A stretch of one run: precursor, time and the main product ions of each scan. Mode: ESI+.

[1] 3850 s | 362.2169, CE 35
<peaks>
137.1152(0.126)
146.9064(0.102)
152.8362(0.122)
156.0882(0.082)
163.2145(0.067)
182.9924(0.154)
185.1605(0.162)
193.2037(0.116)
193.8763(0.087)
217.2232(0.067)
228.2098(0.087)
244.0048(0.077)
256.7359(0.067)
262.0782(0.188)
273.2647(0.092)
284.2026(0.077)
284.9899(0.183)
291.3130(0.091)
313.3253(0.237)
315.8858(0.092)
319.2073(0.097)
321.2531(0.254)
326.1266(0.275)
326.8936(0.143)
335.0864(0.097)
344.2335(1.000)
345.0406(0.825)
353.0541(0.596)
</peaks>

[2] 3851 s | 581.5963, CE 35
<peaks>
253.1108(0.196)
305.2502(0.276)
325.1749(0.120)
341.2802(0.109)
349.3522(0.127)
353.1187(0.200)
359.3712(0.222)
361.2274(0.104)
381.2944(0.171)
393.1732(0.195)
407.3486(0.231)
409.3557(0.120)
423.2940(0.105)
437.1188(0.120)
461.4009(0.309)
467.5318(0.104)
477.0610(0.204)
479.5061(0.184)
508.2957(0.143)
509.0349(0.130)
520.4465(0.201)
521.4055(0.405)
528.0425(0.147)
535.1458(0.302)
539.6336(0.260)
563.2036(1.000)
564.1911(0.310)
564.8070(0.203)
</peaks>

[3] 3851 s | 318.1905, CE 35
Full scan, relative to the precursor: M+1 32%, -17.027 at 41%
<peaks>
97.0637(0.034)
99.1355(0.015)
100.9677(0.014)
121.0380(0.017)
122.9897(0.035)
136.9357(0.025)
144.1774(0.016)
154.9001(0.022)
165.1578(0.023)
169.0665(0.067)
171.9839(0.016)
183.0020(0.051)
187.1134(0.018)
205.0911(0.018)
224.9716(0.019)
226.1856(0.015)
241.1787(0.045)
242.8249(0.050)
251.1157(0.016)
255.0240(0.055)
259.1252(0.014)
267.0517(0.048)
269.1891(0.052)
277.0844(0.018)
282.7390(0.337)
286.7828(0.031)
301.0740(1.000)
309.8142(0.021)
</peaks>

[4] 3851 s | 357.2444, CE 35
<peaks>
106.8925(0.023)
119.0983(0.035)
158.9718(0.014)
171.0448(0.017)
182.9628(0.010)
197.0953(0.033)
207.1350(0.017)
225.0406(0.019)
239.0711(0.010)
245.1682(0.038)
251.2478(0.011)
263.1652(0.032)
265.2487(0.014)
271.3031(0.011)
273.0615(0.013)
297.0432(0.012)
303.1949(0.012)
309.0845(0.017)
310.9458(0.011)
315.7145(0.021)
321.3713(0.182)
322.0570(0.017)
339.1900(1.000)
343.2729(0.010)
</peaks>

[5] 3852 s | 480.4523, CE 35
<peaks>
181.1511(0.160)
191.2139(0.306)
255.1955(0.187)
278.9977(0.496)
283.8745(0.150)
292.1163(0.207)
293.1743(0.278)
308.0571(0.140)
362.2227(0.385)
368.1555(0.130)
378.2678(0.169)
381.0054(0.416)
394.2809(0.169)
402.3053(0.206)
406.2126(0.255)
421.3758(0.139)
422.3512(0.333)
426.3760(0.261)
427.2221(0.353)
428.8933(0.267)
438.9699(0.237)
444.0258(0.208)
444.9629(0.366)
452.0205(0.329)
456.8000(0.520)
461.9879(0.409)
463.2562(1.000)
466.5334(0.208)
</peaks>

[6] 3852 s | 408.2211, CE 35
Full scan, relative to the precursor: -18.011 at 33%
<peaks>
127.1199(0.022)
136.8688(0.033)
143.0909(0.022)
163.1341(0.031)
171.0784(0.034)
181.1764(0.042)
183.0861(0.027)
202.0965(0.036)
209.0494(0.027)
224.1459(0.039)
237.1192(0.043)
252.0557(0.030)
264.8991(0.032)
293.7418(0.052)
310.3040(0.028)
315.3185(0.060)
331.8058(0.034)
345.9759(0.023)
349.1459(0.111)
361.6551(0.029)
363.7518(0.036)
364.3523(0.081)
366.9728(0.083)
368.2819(0.042)
372.7145(0.203)
389.6891(0.317)
390.4037(1.000)
391.2522(0.278)
</peaks>

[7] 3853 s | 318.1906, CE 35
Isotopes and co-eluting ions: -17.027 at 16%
<peaks>
111.0664(0.010)
122.0488(0.013)
123.1350(0.014)
146.9264(0.016)
157.0153(0.036)
167.0430(0.011)
169.1054(0.038)
182.9658(0.022)
195.0651(0.021)
200.9788(0.016)
223.2160(0.025)
239.0312(0.012)
240.7681(0.041)
243.2039(0.011)
255.0552(0.030)
265.0672(0.018)
272.8322(0.022)
274.2767(0.014)
276.8390(0.030)
283.0670(0.109)
287.1338(0.017)
297.1695(0.011)
300.2034(0.306)
301.0090(1.000)
314.2107(0.012)
</peaks>

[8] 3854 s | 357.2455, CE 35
<peaks>
147.1648(0.016)
151.9153(0.011)
197.2496(0.014)
198.9928(0.019)
225.9536(0.014)
230.9851(0.015)
240.9180(0.014)
245.2364(0.019)
255.2199(0.034)
283.2629(0.021)
310.7672(0.018)
321.0854(0.102)
338.2546(0.021)
339.3529(1.000)
348.2462(0.016)
</peaks>

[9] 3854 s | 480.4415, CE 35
<peaks>
167.9168(0.159)
204.9604(0.150)
206.9254(0.143)
208.9623(0.209)
250.9279(0.135)
261.2858(0.230)
292.3064(0.217)
294.9891(0.155)
322.2596(0.340)
327.0625(0.186)
336.9825(0.354)
340.2254(0.147)
349.9822(0.156)
365.2832(0.144)
390.1260(0.346)
391.2134(0.299)
393.1609(0.502)
394.8803(0.165)
416.1735(0.349)
416.9235(0.235)
421.3399(0.197)
422.1943(0.208)
430.3256(0.193)
434.1400(0.329)
435.1061(0.278)
444.1952(1.000)
444.8797(0.399)
462.3028(0.696)
</peaks>

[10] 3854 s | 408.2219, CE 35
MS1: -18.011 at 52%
<peaks>
120.0836(0.023)
123.1007(0.019)
129.1426(0.048)
137.0857(0.039)
145.0746(0.019)
151.0683(0.022)
154.8853(0.025)
163.0945(0.052)
169.0870(0.057)
173.0092(0.028)
227.2446(0.023)
236.1168(0.019)
265.3213(0.023)
268.2530(0.021)
279.3382(0.026)
295.0487(0.022)
307.0644(0.035)
309.0300(0.019)
349.3425(0.030)
362.3043(0.047)
363.0426(0.054)
367.7805(0.021)
371.3307(0.021)
372.3318(0.065)
380.2545(0.018)
389.2310(0.140)
390.3187(1.000)
391.2381(0.044)
</peaks>

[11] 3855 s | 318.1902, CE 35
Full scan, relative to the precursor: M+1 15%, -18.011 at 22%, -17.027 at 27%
<peaks>
95.0500(0.026)
97.0144(0.026)
113.0943(0.020)
122.9766(0.014)
136.9413(0.018)
151.0093(0.014)
158.9738(0.018)
165.1653(0.020)
168.9922(0.038)
170.9044(0.013)
177.0046(0.024)
183.1396(0.034)
194.9400(0.019)
203.2038(0.015)
225.1402(0.024)
240.8509(0.068)
242.8829(0.021)
252.3156(0.014)
254.8519(0.022)
261.2811(0.030)
267.2055(0.030)
268.9289(0.024)
271.8337(0.014)
283.1490(0.135)
285.7098(0.021)
286.8873(0.036)
300.2748(0.210)
300.8895(1.000)
</peaks>

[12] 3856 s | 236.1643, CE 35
<peaks>
151.0181(0.090)
166.0187(1.000)
180.1963(0.016)
218.0598(0.015)
221.0367(0.036)
</peaks>

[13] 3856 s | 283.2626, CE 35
<peaks>
92.9590(0.063)
94.8645(0.176)
97.0436(0.045)
100.8961(0.039)
107.0889(0.114)
108.8854(0.181)
121.0547(0.088)
123.1598(0.104)
124.8972(0.051)
135.0165(0.189)
137.1548(0.078)
149.1240(0.182)
163.1422(0.048)
165.1383(0.074)
171.1205(0.051)
191.0930(0.079)
195.1672(0.111)
197.0164(0.043)
199.1079(0.047)
207.1004(0.046)
208.9647(0.074)
227.0859(0.053)
241.0819(0.097)
247.2159(0.296)
255.2328(0.045)
265.2102(1.000)
267.2107(0.125)
268.2125(0.039)
</peaks>

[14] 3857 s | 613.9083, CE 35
<peaks>
224.0330(0.271)
328.2785(0.476)
341.2018(0.417)
354.0557(0.258)
361.7826(1.000)
367.3402(0.796)
381.1838(0.243)
383.2265(0.461)
424.1164(0.239)
435.2643(0.528)
440.4189(0.306)
447.1911(0.287)
453.3524(0.492)
476.0482(0.385)
499.9551(0.223)
507.1896(0.445)
511.4277(0.354)
523.2379(0.370)
535.4478(0.258)
539.7744(0.431)
557.4623(0.399)
560.2245(0.540)
567.7325(0.797)
569.3075(0.242)
583.4075(0.542)
595.4160(0.706)
596.4620(0.912)
597.1159(0.447)
</peaks>

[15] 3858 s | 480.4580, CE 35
<peaks>
151.0142(0.063)
197.2497(0.128)
198.2297(0.067)
215.0084(0.067)
236.0459(0.071)
237.1510(0.109)
240.9291(0.096)
242.8579(0.099)
253.1452(0.067)
279.0832(0.063)
290.9694(0.141)
295.3137(0.053)
308.9052(0.079)
349.3206(0.057)
360.8424(0.151)
370.4568(0.118)
379.2816(0.161)
381.9733(0.053)
393.4754(0.177)
406.4375(0.069)
419.4369(0.059)
423.1675(0.237)
437.3772(0.105)
438.9704(0.092)
451.0216(0.072)
461.6798(0.185)
462.4684(1.000)
463.3987(0.248)
</peaks>

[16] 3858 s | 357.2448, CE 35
<peaks>
130.8603(0.012)
161.1760(0.019)
183.0045(0.023)
197.0993(0.021)
199.2121(0.011)
213.1140(0.017)
225.0543(0.016)
228.9734(0.011)
241.2077(0.018)
245.2687(0.038)
255.1864(0.014)
263.0189(0.032)
267.1046(0.011)
283.1961(0.024)
284.2619(0.013)
293.3028(0.020)
311.1628(0.036)
313.2075(0.017)
313.8195(0.011)
315.3528(0.011)
321.2883(0.077)
329.1359(0.018)
336.2885(0.014)
339.2265(1.000)
340.2262(0.021)
</peaks>

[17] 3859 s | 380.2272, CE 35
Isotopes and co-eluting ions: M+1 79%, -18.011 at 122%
<peaks>
123.1161(0.142)
130.1203(0.063)
163.0278(0.071)
195.2232(0.126)
196.9534(0.063)
198.0791(0.167)
206.0643(0.108)
207.0589(0.056)
213.1138(0.102)
238.8695(0.102)
249.0358(0.102)
264.2814(0.067)
265.2116(0.133)
292.1288(0.175)
310.2795(0.062)
314.2440(0.201)
316.1350(0.050)
316.7484(0.076)
321.1706(0.090)
322.2078(0.268)
322.8189(0.049)
327.0247(0.067)
334.0330(0.176)
338.9689(0.773)
361.6595(0.181)
362.3466(1.000)
363.2527(0.317)
370.9212(0.423)
</peaks>

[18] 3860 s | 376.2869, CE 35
<peaks>
155.1925(0.187)
168.8171(0.216)
171.1533(0.225)
192.1552(0.076)
202.0584(0.091)
203.8163(0.093)
207.1493(0.081)
213.0188(0.073)
218.0725(0.156)
219.2327(0.079)
220.2343(0.076)
223.1868(0.053)
251.0946(0.111)
272.9719(0.084)
288.3207(0.053)
290.9017(0.065)
298.9905(0.093)
302.2669(0.114)
308.9784(0.056)
315.9275(0.148)
323.1859(0.099)
330.3594(0.241)
331.1989(0.115)
334.7396(0.247)
341.2666(0.791)
358.4225(0.448)
359.1476(1.000)
366.8853(0.124)
</peaks>

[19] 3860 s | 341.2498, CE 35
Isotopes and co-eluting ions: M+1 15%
<peaks>
108.9976(0.029)
121.0202(0.033)
123.0485(0.014)
135.0578(0.028)
136.9109(0.014)
148.9009(0.016)
160.8582(0.013)
163.1526(0.017)
175.0843(0.016)
183.1147(0.023)
186.9691(0.012)
189.0707(0.019)
197.0710(0.022)
203.0580(0.011)
209.1692(0.022)
239.2610(0.010)
245.1957(0.025)
247.1702(0.038)
250.7692(0.010)
253.1200(0.015)
267.2288(0.014)
281.1348(0.013)
283.0518(0.013)
298.9651(0.030)
305.2007(0.050)
323.3372(1.000)
325.1356(0.017)
</peaks>

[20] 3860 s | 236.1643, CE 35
<peaks>
150.9474(0.109)
166.0195(1.000)
180.1696(0.017)
221.1687(0.037)
</peaks>

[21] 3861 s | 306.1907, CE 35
<peaks>
96.9538(0.164)
99.0515(0.062)
111.0481(0.065)
113.0773(0.087)
123.1284(0.112)
141.0190(0.075)
145.1917(0.057)
152.9053(0.095)
156.9827(0.141)
169.0381(0.146)
171.1466(0.093)
175.0182(0.061)
182.9701(0.075)
185.0602(0.067)
185.9984(0.064)
228.9068(0.094)
243.1957(0.091)
246.1841(0.221)
250.0589(0.068)
260.1933(0.158)
263.2462(0.107)
264.8969(0.606)
267.1791(0.065)
271.2401(0.117)
282.8568(0.077)
285.1774(0.130)
288.1465(1.000)
289.0011(0.968)
</peaks>

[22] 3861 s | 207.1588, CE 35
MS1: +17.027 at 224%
<peaks>
88.9134(0.256)
100.8889(0.017)
107.0167(0.019)
119.0175(0.013)
123.0853(0.020)
133.0426(0.506)
144.9808(0.302)
147.1475(0.012)
149.1233(0.027)
151.0179(1.000)
161.1551(0.020)
165.2011(0.032)
166.0129(0.014)
179.0552(0.020)
189.1807(0.083)
190.9055(0.037)
</peaks>

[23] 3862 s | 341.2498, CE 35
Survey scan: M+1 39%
<peaks>
108.9073(0.016)
121.0128(0.036)
146.9968(0.019)
149.1090(0.025)
161.0210(0.015)
163.0508(0.016)
169.0906(0.013)
183.0921(0.022)
186.9643(0.012)
189.0670(0.010)
209.0573(0.021)
211.0485(0.029)
217.1531(0.019)
228.9113(0.010)
231.0244(0.010)
243.2621(0.014)
245.3072(0.013)
253.1852(0.023)
259.2621(0.013)
283.1460(0.016)
299.0856(0.019)
305.2994(0.041)
323.2164(1.000)
</peaks>

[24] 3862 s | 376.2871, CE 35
<peaks>
147.1899(0.100)
155.0839(0.055)
157.0486(0.088)
165.0708(0.055)
170.8761(0.080)
175.1039(0.075)
180.8619(0.151)
200.9873(0.092)
207.0438(0.079)
229.8506(0.055)
235.0508(0.115)
243.1846(0.055)
266.7918(0.080)
289.2948(0.058)
299.0389(0.089)
313.2882(0.234)
316.2145(0.071)
318.3116(0.058)
325.3411(0.173)
331.2920(0.055)
334.8843(0.137)
341.1556(0.338)
344.8737(0.221)
348.0424(0.240)
352.7165(0.061)
358.1117(1.000)
358.9737(0.873)
362.2981(0.066)
</peaks>

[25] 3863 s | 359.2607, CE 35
<peaks>
159.0106(0.023)
163.0056(0.074)
165.0175(0.023)
176.9668(0.025)
192.9653(0.037)
197.0258(0.025)
200.9191(0.028)
210.9769(0.020)
212.9729(0.067)
227.1289(0.038)
241.2001(0.056)
245.2719(0.031)
251.1904(0.100)
263.2501(0.040)
269.3276(0.024)
274.0932(0.083)
285.1277(0.023)
308.7038(0.023)
313.2328(0.207)
313.9958(0.035)
315.1740(0.091)
316.0057(0.033)
323.3055(0.190)
327.1837(0.031)
328.3754(0.058)
331.0427(0.022)
341.1828(1.000)
350.8397(0.092)
</peaks>

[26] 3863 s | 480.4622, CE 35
<peaks>
165.0307(0.117)
212.8533(0.094)
239.2454(0.074)
309.2285(0.073)
322.3683(0.208)
331.9681(0.161)
333.1629(0.134)
338.3257(0.077)
350.4100(0.077)
366.2526(0.079)
368.0756(0.107)
380.0931(0.301)
389.4060(0.090)
394.3947(0.102)
409.4171(0.151)
413.0735(0.120)
421.2061(0.144)
422.2847(0.106)
423.0688(0.122)
426.2997(0.103)
427.1615(0.116)
435.1304(0.096)
436.2154(0.107)
444.7581(0.604)
448.2370(0.110)
462.3587(1.000)
463.3301(0.246)
465.0208(0.117)
</peaks>

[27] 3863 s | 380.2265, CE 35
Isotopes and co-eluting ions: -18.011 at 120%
<peaks>
123.1237(0.228)
160.0351(0.385)
187.1263(0.248)
212.1183(0.607)
223.7523(0.411)
228.0247(0.613)
248.2928(0.244)
283.9935(0.189)
292.2030(0.851)
293.2674(0.536)
299.3324(0.488)
307.9917(0.330)
319.2334(0.751)
322.1922(0.927)
323.0278(0.552)
334.0766(1.000)
335.9783(0.652)
336.8678(0.832)
339.2335(0.409)
343.3828(0.385)
344.0810(0.228)
344.7613(0.396)
353.9445(0.411)
363.1730(0.348)
364.2383(0.694)
371.1952(0.854)
</peaks>

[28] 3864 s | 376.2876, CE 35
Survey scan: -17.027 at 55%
<peaks>
126.9971(0.065)
169.1430(0.150)
171.0503(0.138)
185.0434(0.100)
195.1599(0.101)
196.1589(0.052)
203.8131(0.071)
230.9162(0.099)
254.1164(0.058)
264.1443(0.045)
273.2664(0.048)
281.1909(0.067)
287.1550(0.068)
292.1775(0.081)
293.3152(0.100)
294.3536(0.137)
298.9069(0.075)
313.0695(0.111)
316.0269(0.172)
318.7668(0.189)
327.1842(0.042)
330.0966(0.064)
340.3673(0.212)
341.1616(0.596)
345.0253(0.052)
348.1671(0.113)
358.3708(1.000)
359.2280(0.513)
</peaks>

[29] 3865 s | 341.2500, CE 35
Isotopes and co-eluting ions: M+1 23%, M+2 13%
<peaks>
109.0597(0.024)
111.0319(0.012)
121.0565(0.033)
123.1476(0.024)
135.0439(0.020)
143.1007(0.010)
146.9713(0.014)
149.1649(0.017)
168.9913(0.020)
175.0558(0.011)
187.1218(0.013)
197.1321(0.012)
203.0787(0.011)
209.1167(0.023)
217.0788(0.017)
245.2477(0.010)
253.0964(0.010)
282.9536(0.025)
295.1645(0.018)
305.2526(0.045)
323.2777(1.000)
324.2429(0.011)
325.1475(0.013)
</peaks>

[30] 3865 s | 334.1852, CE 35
<peaks>
97.0382(0.357)
98.9204(0.088)
101.0545(0.289)
109.0497(0.086)
110.9060(0.198)
113.0371(0.454)
114.9722(0.325)
121.1611(0.097)
122.9669(0.125)
124.9066(0.112)
142.9618(0.123)
148.9915(0.601)
164.9445(0.097)
167.1732(0.169)
169.0529(0.243)
170.9620(0.344)
204.0934(0.080)
235.2302(0.077)
241.2921(0.103)
250.1008(0.065)
251.2171(0.078)
266.9755(0.063)
284.9993(0.131)
288.1063(0.097)
299.1049(0.178)
310.8907(0.170)
316.1390(0.496)
316.9970(1.000)
</peaks>

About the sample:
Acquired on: LTQ-FT (Thermo Fisher Scientific)
This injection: a blank or control run
Data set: LC-MS analysis of parsley
